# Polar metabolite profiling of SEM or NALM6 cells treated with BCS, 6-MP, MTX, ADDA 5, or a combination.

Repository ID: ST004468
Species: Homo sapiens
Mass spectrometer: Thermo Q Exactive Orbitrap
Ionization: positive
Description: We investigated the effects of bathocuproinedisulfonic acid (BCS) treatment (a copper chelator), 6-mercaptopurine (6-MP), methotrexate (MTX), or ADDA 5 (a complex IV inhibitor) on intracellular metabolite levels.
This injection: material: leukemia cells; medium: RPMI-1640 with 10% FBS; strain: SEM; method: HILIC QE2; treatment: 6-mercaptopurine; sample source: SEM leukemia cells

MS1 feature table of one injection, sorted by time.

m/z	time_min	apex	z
136.062	19.04	1.8e5	-
296.131	19.04	1.5e5	-
689.772	19.04	1.3e5	-
84.964	19.07	2.7e5	-
88.022	19.07	1.6e5	-
150.027	19.09	1.9e5	-
200.184	19.09	1.5e5	-
204.913	19.09	1.2e5	-
269.099	19.09	1.1e5	-
228.232	19.09	1.1e5	-
102.091	19.09	9.5e4	-
113.107	19.12	3.4e5	-
180.964	19.12	1.9e5	-
140.972	19.12	1.8e5	-
213.160	19.12	1.6e5	-
128.915	19.12	1.4e5	-
163.071	19.12	1.1e5	-
147.092	19.12	1.0e5	-
118.065	19.12	1.0e5	-
159.113	19.14	2.1e5	-
164.921	19.14	1.6e5	-
310.877	19.14	1.1e5	-
168.085	19.14	9.5e4	-
162.076	19.14	9.5e4	-
147.169	19.17	1.3e5	-
190.050	19.17	1.1e5	-
139.123	19.22	2.7e5	-
170.096	19.22	1.9e5	-
74.096	19.24	1.0e6	-
144.982	19.24	1.6e5	-
433.331	19.24	1.1e5	-
780.711	19.27	1.1e5	-
329.005	19.27	9.9e4	-
666.761	19.27	8.9e4	-
568.784	19.29	4.2e5	-
608.776	19.29	2.3e5	-
674.746	19.29	2.3e5	-
692.783	19.29	1.6e5	-
524.820	19.29	1.3e5	-
670.802	19.29	1.2e5	-
652.766	19.29	9.8e4	-
155.082	19.29	8.6e4	-
396.848	19.32	1.0e6	-
462.820	19.32	6.9e5	1
502.812	19.32	4.4e5	-
224.912	19.32	1.7e5	-
418.856	19.32	1.5e5	-
630.784	19.32	1.5e5	-
440.838	19.32	1.4e5	-
546.803	19.32	1.3e5	-
608.802	19.32	1.2e5	-
330.876	19.32	1.1e5	-
327.008	19.32	1.0e5	-
89.060	19.32	1.0e5	-
714.766	19.32	9.9e4	-
268.902	19.32	9.3e4	-
586.820	19.32	9.1e4	-
184.920	19.34	9.5e5	-
135.102	19.34	7.7e5	-
584.758	19.34	2.6e5	-
334.873	19.34	2.2e5	-
690.720	19.34	1.3e5	-
624.749	19.34	1.2e5	-
138.919	19.34	1.2e5	-
562.777	19.34	1.1e5	-
646.758	19.34	1.1e5	-
686.775	19.34	9.1e4	-
668.740	19.34	8.6e4	-
412.822	19.37	6.2e5	-
478.794	19.37	4.8e5	-
518.786	19.37	2.5e5	-
600.732	19.37	2.1e5	-
228.196	19.37	1.4e5	-
237.164	19.37	1.3e5	1
456.812	19.37	1.1e5	-
706.695	19.37	9.7e4	-
144.922	19.37	9.0e4	-
414.820	19.37	8.7e4	-
372.829	19.39	8.5e5	1
494.768	19.39	3.9e5	-
534.761	19.39	1.9e5	-
308.856	19.39	1.6e5	-
350.847	19.39	1.5e5	-
137.071	19.39	1.0e5	-
144.923	19.39	9.0e4	-
428.796	19.42	4.6e5	-
616.705	19.42	1.5e5	-
185.092	19.42	1.4e5	-
550.735	19.42	1.2e5	-
472.786	19.42	1.2e5	-
202.892	19.42	1.0e5	-
200.894	19.44	7.1e5	-
388.803	19.44	6.3e5	-
510.742	19.44	3.1e5	-
366.821	19.44	1.4e5	-
390.801	19.44	1.3e5	-
632.679	19.44	1.1e5	-
512.740	19.44	1.0e5	-
450.804	19.44	9.7e4	-
322.832	19.47	9.9e5	1
135.080	19.47	5.1e5	-
80.954	19.47	1.1e5	-
488.760	19.47	1.0e5	-
404.777	19.50	4.8e5	-
444.770	19.50	3.3e5	-
526.716	19.50	2.6e5	-
406.775	19.50	1.5e5	-
160.894	19.50	1.2e5	-
462.742	19.50	1.1e5	-
566.707	19.50	1.1e5	-
466.778	19.50	1.0e5	-
460.744	19.52	2.7e5	-
542.690	19.52	1.9e5	-
504.735	19.52	1.4e5	-
446.768	19.52	1.1e5	-
544.753	19.52	1.0e5	-
528.714	19.52	9.6e4	-
582.681	19.52	8.7e4	-
340.804	19.55	2.3e5	-
422.749	19.55	1.6e5	-
260.857	19.55	1.3e5	-
160.908	19.55	9.3e4	-
566.733	19.55	8.7e4	-
338.806	19.57	8.8e5	-
382.795	19.57	1.8e5	-
218.866	19.57	1.3e5	-
96.928	19.60	6.0e5	-
216.868	19.60	5.5e5	-
420.751	19.60	4.4e5	-
180.872	19.60	1.7e5	-
582.708	19.60	1.2e5	-
160.895	19.60	1.0e5	-
161.096	19.60	1.0e5	-
176.867	19.60	8.9e4	-
314.787	19.62	5.7e5	-
476.718	19.62	2.0e5	-
520.709	19.62	1.3e5	1
482.752	19.62	1.2e5	-
498.726	19.62	1.2e5	-
478.716	19.62	1.1e5	-
436.725	19.65	2.8e5	-
356.778	19.65	2.2e5	-
232.842	19.65	2.1e5	-
276.831	19.65	1.2e5	-
492.692	19.65	1.0e5	-
354.779	19.67	6.2e5	-
316.785	19.67	2.0e5	-
398.769	19.67	1.6e5	-
558.663	19.67	1.5e5	-
536.682	19.67	9.2e4	-
452.699	19.67	8.6e4	-
332.162	19.70	1.6e5	-
438.723	19.72	1.2e5	-
244.191	19.72	9.1e4	-
370.753	19.75	2.3e5	-
250.051	19.75	2.0e5	-
560.726	19.75	1.1e5	-
372.752	19.75	1.0e5	-
544.688	19.80	9.1e4	-
163.133	19.85	1.5e5	-
119.090	19.85	1.1e5	-
226.180	19.88	2.5e5	-
172.133	19.93	9.9e4	-
276.195	19.96	6.2e5	1
88.076	19.98	6.9e5	-
79.021	19.98	1.1e5	-
